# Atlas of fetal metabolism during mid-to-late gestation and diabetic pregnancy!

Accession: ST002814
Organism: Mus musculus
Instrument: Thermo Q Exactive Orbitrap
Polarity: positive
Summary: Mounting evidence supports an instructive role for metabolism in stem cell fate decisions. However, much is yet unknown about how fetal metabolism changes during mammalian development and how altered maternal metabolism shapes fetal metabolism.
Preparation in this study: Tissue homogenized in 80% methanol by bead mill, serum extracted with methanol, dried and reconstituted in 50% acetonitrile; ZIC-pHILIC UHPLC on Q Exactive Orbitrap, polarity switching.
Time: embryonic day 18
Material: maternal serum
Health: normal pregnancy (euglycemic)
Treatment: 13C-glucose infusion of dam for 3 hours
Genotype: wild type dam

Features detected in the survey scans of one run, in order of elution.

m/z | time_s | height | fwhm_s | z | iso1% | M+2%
176.1090 | 488 | 8.0e4 | 12 | - | - | -
70.0649 | 488 | 7.5e4 | 19 | - | - | -
468.1921 | 488 | 6.5e4 | 12 | - | - | -
177.0799 | 488 | 4.5e4 | 12 | - | - | -
115.0866 | 488 | 4.2e4 | 12 | - | - | -
74.0605 | 488 | 2.7e4 | 92 | - | - | -
346.0083 | 491 | 3.5e5 | 19 | - | - | -
239.1381 | 491 | 3.4e5 | 129 | - | - | -
113.0709 | 491 | 1.9e5 | 15 | - | - | -
144.0651 | 491 | 9.7e4 | 19 | - | - | -
363.0343 | 491 | 7.6e4 | 12 | - | - | -
133.0969 | 491 | 6.0e4 | 12 | - | - | -
158.0443 | 491 | 5.9e4 | 16 | - | - | -
330.1683 | 491 | 4.6e4 | 89 | - | - | -
158.0919 | 491 | 3.8e4 | 12 | - | - | -
391.2825 | 491 | 3.5e4 | 86 | - | - | -
329.0820 | 491 | 3.1e4 | 38 | - | - | -
334.0812 | 494 | 2.6e5 | 19 | 1 | 13 | -
351.1076 | 494 | 9.8e4 | 19 | - | - | -
212.1050 | 494 | 9.6e4 | 48 | - | - | -
387.1890 | 494 | 8.0e4 | 12 | - | - | -
255.0460 | 494 | 6.8e4 | 16 | - | - | -
212.1311 | 494 | 6.5e4 | 32 | - | - | -
356.0090 | 497 | 2.2e5 | 13 | - | - | -
256.1645 | 497 | 1.1e5 | 78 | - | - | -
212.0838 | 497 | 1.0e5 | 45 | - | - | -
212.1256 | 497 | 9.1e4 | 25 | - | - | -
669.0689 | 497 | 9.0e4 | 13 | - | - | -
238.0913 | 497 | 8.7e4 | 19 | - | - | -
212.1358 | 497 | 4.2e4 | 25 | - | - | -
160.0963 | 497 | 3.1e4 | 45 | - | - | -
134.0808 | 497 | 3.0e4 | 22 | - | - | -
110.0713 | 497 | 2.7e4 | 32 | - | - | -
135.0663 | 497 | 2.3e4 | 35 | - | - | -
196.0801 | 497 | 2.1e4 | 28 | - | - | -
173.0205 | 500 | 4.1e5 | 15 | - | - | -
212.1279 | 500 | 1.3e5 | 54 | - | - | -
212.1744 | 500 | 8.9e4 | 22 | - | - | -
145.0491 | 500 | 6.1e4 | 19 | - | - | -
190.0466 | 500 | 5.6e4 | 12 | - | - | -
257.0610 | 500 | 5.4e4 | 19 | - | - | -
215.0935 | 500 | 5.2e4 | 51 | - | - | -
247.1279 | 500 | 4.7e4 | 12 | - | - | -
235.1396 | 500 | 3.6e4 | 15 | - | - | -
360.1485 | 504 | 1.9e5 | 29 | 1 | 19 | -
279.1282 | 504 | 1.9e5 | 15 | 1 | 28 | -
236.0891 | 504 | 1.6e5 | 19 | - | - | -
212.0110 | 504 | 9.3e4 | 19 | - | - | -
146.0266 | 504 | 8.9e4 | 22 | - | - | -
446.1779 | 504 | 8.6e4 | 13 | - | - | -
371.9955 | 504 | 7.6e4 | 16 | - | - | -
88.1124 | 504 | 7.2e4 | 15 | - | - | -
664.0744 | 504 | 6.0e4 | 13 | 1 | 51 | -
189.0864 | 504 | 3.6e4 | 19 | - | - | -
313.0684 | 504 | 3.3e4 | 13 | - | - | -
680.0509 | 504 | 2.4e4 | 13 | - | - | -
195.0421 | 507 | 2.5e5 | 16 | - | - | -
205.0813 | 507 | 2.2e5 | 16 | - | - | -
235.0514 | 507 | 2.0e5 | 22 | - | - | -
234.9965 | 507 | 1.6e5 | 19 | - | - | -
257.0735 | 507 | 1.2e5 | 19 | - | - | -
235.1882 | 507 | 9.2e4 | 25 | - | - | -
305.1444 | 507 | 9.2e4 | 13 | - | - | -
343.1222 | 507 | 7.1e4 | 25 | - | - | -
370.9981 | 507 | 6.5e4 | 16 | - | - | -
428.0350 | 507 | 5.6e4 | 16 | - | - | -
262.0370 | 507 | 4.9e4 | 19 | - | - | -
172.0711 | 507 | 4.8e4 | 19 | - | - | -
76.0761 | 507 | 3.8e4 | 19 | - | - | -
663.0751 | 507 | 3.3e4 | 19 | - | - | -
325.1116 | 507 | 2.6e4 | 19 | - | - | -
212.1110 | 507 | 2.5e4 | 35 | - | - | -
151.1113 | 507 | 2.2e4 | 73 | - | - | -
212.0428 | 510 | 4.0e5 | 16 | - | - | -
365.1040 | 510 | 1.2e5 | 23 | - | - | -
116.1069 | 510 | 8.3e4 | 41 | - | - | -
326.1254 | 510 | 7.6e4 | 16 | - | - | -
332.1454 | 510 | 5.9e4 | 16 | - | - | -
168.0288 | 510 | 5.5e4 | 16 | - | - | -
332.1552 | 510 | 4.4e4 | 13 | - | - | -
318.1284 | 510 | 3.2e4 | 16 | - | - | -
523.0697 | 510 | 2.7e4 | 19 | - | - | -
172.0963 | 510 | 2.0e4 | 38 | - | - | -
331.0525 | 513 | 2.0e5 | 38 | - | - | -
263.0123 | 513 | 1.8e5 | 16 | - | - | -
109.0761 | 513 | 1.3e5 | 19 | - | - | -
191.0657 | 513 | 1.2e5 | 16 | - | - | -
231.0968 | 513 | 8.5e4 | 16 | - | - | -
555.0888 | 513 | 4.9e4 | 16 | - | - | -
337.1519 | 513 | 4.6e4 | 26 | - | - | -
260.0521 | 513 | 3.5e4 | 13 | - | - | -
206.0660 | 513 | 3.2e4 | 77 | - | - | -
210.0605 | 513 | 2.6e4 | 16 | - | - | -
179.0762 | 513 | 2.5e4 | 13 | - | - | -
251.0687 | 513 | 1.6e4 | 22 | - | - | -
371.1855 | 516 | 2.6e5 | 29 | - | - | -
175.0821 | 516 | 2.6e5 | 16 | - | - | -
180.0862 | 516 | 1.1e5 | 29 | - | - | -
329.0943 | 516 | 1.1e5 | 26 | - | - | -
122.0811 | 516 | 8.4e4 | 83 | - | - | -
212.0860 | 516 | 7.1e4 | 45 | - | - | -
255.0636 | 516 | 6.0e4 | 13 | - | - | -
157.0797 | 516 | 5.5e4 | 35 | - | - | -
255.0080 | 516 | 3.3e4 | 13 | - | - | -
125.0708 | 516 | 3.2e4 | 92 | - | - | -
136.0424 | 516 | 2.6e4 | 36 | - | - | -
339.0453 | 516 | 1.8e4 | 13 | - | - | -
101.0711 | 516 | 1.7e4 | 16 | - | - | -
123.0551 | 516 | 1.7e4 | 16 | - | - | -
323.1800 | 519 | 5.9e4 | 16 | - | - | -
329.2000 | 519 | 5.1e4 | 13 | - | - | -
669.2208 | 519 | 4.6e4 | 22 | - | - | -
458.2252 | 519 | 4.5e4 | 16 | - | - | -
430.1942 | 519 | 4.2e4 | 19 | - | - | -
588.2311 | 519 | 4.0e4 | 16 | - | - | -
685.1983 | 519 | 4.0e4 | 19 | - | - | -
374.1930 | 519 | 3.9e4 | 23 | - | - | -
136.0965 | 519 | 3.4e4 | 16 | - | - | -
186.1063 | 519 | 2.8e4 | 38 | - | - | -
400.1435 | 523 | 3.6e5 | 19 | 1 | 19 | -
263.0865 | 523 | 3.4e5 | 19 | 1 | 11 | -
234.0764 | 523 | 3.0e5 | 29 | - | - | -
309.1645 | 523 | 2.5e5 | 16 | 1 | 28 | 17
122.0269 | 523 | 1.9e5 | 110 | - | - | -
315.1843 | 523 | 1.7e5 | 19 | - | - | -
315.1568 | 523 | 1.3e5 | 38 | - | - | -
393.1181 | 523 | 1.2e5 | 19 | - | - | -
376.1410 | 523 | 1.1e5 | 19 | - | - | -
285.0683 | 523 | 8.8e4 | 13 | - | - | -
315.2265 | 523 | 6.4e4 | 32 | - | - | -
250.0500 | 523 | 6.1e4 | 29 | - | - | -
261.1072 | 523 | 5.4e4 | 29 | - | - | -
217.1540 | 523 | 4.6e4 | 13 | - | - | -
191.1384 | 523 | 3.2e4 | 13 | - | - | -
312.1748 | 523 | 3.0e4 | 13 | - | - | -
492.9867 | 523 | 3.0e4 | 29 | - | - | -
393.0552 | 523 | 2.7e4 | 32 | - | - | -
526.1516 | 523 | 2.2e4 | 13 | - | - | -
78.7689 | 523 | 1.8e4 | 19 | - | - | -
262.1025 | 526 | 1.3e5 | 13 | - | - | -
164.0078 | 526 | 1.1e5 | 17 | - | - | -
105.0741 | 526 | 3.2e4 | 38 | - | - | -
276.1546 | 529 | 3.1e5 | 16 | 1 | 13 | -
350.1543 | 533 | 6.4e4 | 16 | - | - | -
777.2586 | 533 | 2.7e4 | 29 | - | - | -
307.1124 | 536 | 3.5e5 | 23 | 1 | 12 | -
223.0740 | 536 | 2.7e5 | 16 | - | - | -
292.9597 | 536 | 2.0e5 | 32 | - | - | -
429.0201 | 536 | 1.3e5 | 48 | - | - | -
526.9968 | 536 | 1.2e5 | 32 | - | - | -
293.1287 | 536 | 1.1e5 | 32 | - | - | -
756.3887 | 536 | 9.0e4 | 20 | - | - | -
176.9610 | 536 | 8.7e4 | 41 | - | - | -
144.9818 | 536 | 3.7e4 | 83 | - | - | -
158.1171 | 536 | 3.4e4 | 86 | - | - | -
273.9535 | 536 | 3.1e4 | 26 | - | - | -
433.8855 | 539 | 3.5e5 | 16 | - | - | -
293.1185 | 539 | 2.9e5 | 26 | - | - | -
196.9605 | 539 | 2.7e5 | 13 | - | - | -
98.9844 | 539 | 1.5e5 | 13 | - | - | -
336.8924 | 539 | 1.2e5 | 22 | - | - | -
531.8619 | 539 | 1.1e5 | 16 | - | - | -
514.8353 | 539 | 1.0e5 | 16 | - | - | -
218.9422 | 539 | 9.0e4 | 19 | - | - | -
212.1030 | 539 | 8.3e4 | 86 | - | - | -
116.0107 | 539 | 7.8e4 | 13 | - | - | -
414.8949 | 539 | 5.5e4 | 13 | - | - | -
536.8164 | 539 | 3.4e4 | 13 | - | - | -
192.1589 | 539 | 2.3e4 | 55 | - | - | -
205.0854 | 539 | 2.2e4 | 77 | - | - | -
414.8823 | 542 | 2.3e5 | 22 | - | - | -
438.8407 | 542 | 2.1e5 | 19 | - | - | -
198.0967 | 542 | 1.9e5 | 19 | - | - | -
293.1233 | 542 | 1.4e5 | 22 | - | - | -
353.9191 | 542 | 1.2e5 | 22 | - | - | -
360.1275 | 542 | 8.3e4 | 13 | - | - | -
400.8992 | 542 | 8.1e4 | 13 | - | - | -
120.9660 | 542 | 6.9e4 | 19 | - | - | -
654.7668 | 542 | 5.1e4 | 16 | - | - | -
90.0916 | 542 | 4.6e4 | 35 | - | - | -
624.9718 | 542 | 3.5e4 | 19 | - | - | -
436.8635 | 542 | 3.1e4 | 16 | - | - | -
132.0615 | 542 | 3.0e4 | 25 | - | - | -
256.2626 | 542 | 3.0e4 | 76 | - | - | -
161.0632 | 542 | 2.7e4 | 19 | - | - | -
293.1643 | 546 | 1.0e5 | 35 | - | - | -
193.9875 | 546 | 3.7e4 | 38 | - | - | -
736.4853 | 546 | 3.3e4 | 31 | - | - | -
88.0388 | 546 | 3.1e4 | 28 | - | - | -
124.0967 | 546 | 2.7e4 | 80 | - | - | -
114.0549 | 546 | 2.5e4 | 19 | - | - | -
293.2301 | 549 | 3.9e5 | 32 | - | - | -
146.0444 | 549 | 3.2e5 | 16 | - | - | -
608.9956 | 549 | 5.9e4 | 32 | - | - | -
294.0451 | 549 | 5.6e4 | 32 | - | - | -
278.0321 | 549 | 4.5e4 | 25 | - | - | -
777.4007 | 549 | 4.5e4 | 35 | - | - | -
161.1280 | 549 | 3.2e4 | 19 | - | - | -
214.0315 | 552 | 4.1e5 | 16 | - | - | -
278.9091 | 552 | 6.8e4 | 22 | - | - | -
